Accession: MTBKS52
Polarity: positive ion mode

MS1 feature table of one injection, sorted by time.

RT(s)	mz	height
1051	171.146	7.3e0
1051	538.542	4.5e1
1051	633.595	3.7e1
1051	710.677	2.9e1
1051	734.722	2.2e1
1051	543.473	1.2e1
1051	331.210	1.1e1
1051	259.151	1.0e1
1051	157.090	8.1e0
1052	635.629	4.6e1
1052	593.585	3.9e1
1052	565.553	3.6e1
1052	673.633	3.3e1
1052	716.667	3.0e1
1052	575.535	3.0e1
1052	546.509	3.0e1
1052	585.513	2.8e1
1052	713.650	2.0e1
1052	697.655	2.0e1
1052	479.426	1.1e1
1052	777.731	8.1e0
1052	644.604	3.9e1
1052	645.610	3.6e1
1052	684.639	3.0e1
1052	551.527	2.9e1
1052	102.094	2.2e1
1053	659.623	3.7e1
1053	561.521	3.7e1
1053	642.585	3.2e1
1053	702.681	3.1e1
1053	494.471	1.8e1
1053	770.715	1.7e1
1053	633.614	3.9e1
1053	686.656	3.6e1
1053	629.570	3.1e1
1053	657.593	2.5e1
1053	331.221	1.3e1
1053	359.248	1.2e1
1053	504.467	1.0e1
1053	112.112	8.0e0
1054	582.597	4.7e1
1054	182.197	4.5e1
1054	273.173	4.4e1
1054	613.667	8.1e0
1054	704.692	3.8e1
1054	656.611	3.3e1
1054	537.517	2.4e1
1054	512.529	2.4e1
1055	649.638	4.3e1
1055	540.551	4.3e1
1055	128.146	3.6e1
1055	597.617	2.2e1
1055	124.088	1.3e1
1055	601.536	3.7e1
1055	522.497	2.7e1
1055	145.989	2.5e1
1055	804.808	9.1e0
1056	746.694	2.8e1
1056	326.880	2.2e1
1056	556.583	1.6e1
1056	727.637	1.5e1
1056	116.109	1.2e1
1056	783.760	1.0e1
1056	573.505	2.7e1
1056	136.026	8.1e0
1057	530.845	2.5e1
1057	141.142	2.3e1
1057	712.654	3.4e1
1057	716.676	3.3e1
1057	492.451	1.6e1
1057	784.723	1.2e1
1058	616.584	4.2e1
1058	681.643	3.0e1
1058	561.509	2.3e1
1058	590.552	4.6e1
1058	563.530	2.8e1
1058	723.667	2.7e1
1058	737.706	2.4e1
1058	520.478	2.2e1
1059	595.600	4.2e1
1059	602.552	4.2e1
1059	539.530	3.9e1
1059	683.627	3.4e1
1059	668.607	3.3e1
1059	217.108	2.1e1
1059	542.570	1.9e1
1059	577.550	3.6e1
1059	605.905	2.8e1
1059	129.994	2.7e1
1059	741.880	2.3e1
1059	870.777	2.0e1
1059	754.724	1.8e1
1059	791.769	1.4e1
1060	658.617	4.6e1
1060	663.651	4.5e1
1060	554.569	3.4e1
1060	679.674	3.1e1
1060	537.920	2.6e1
1060	877.841	1.6e1
1060	647.614	4.2e1
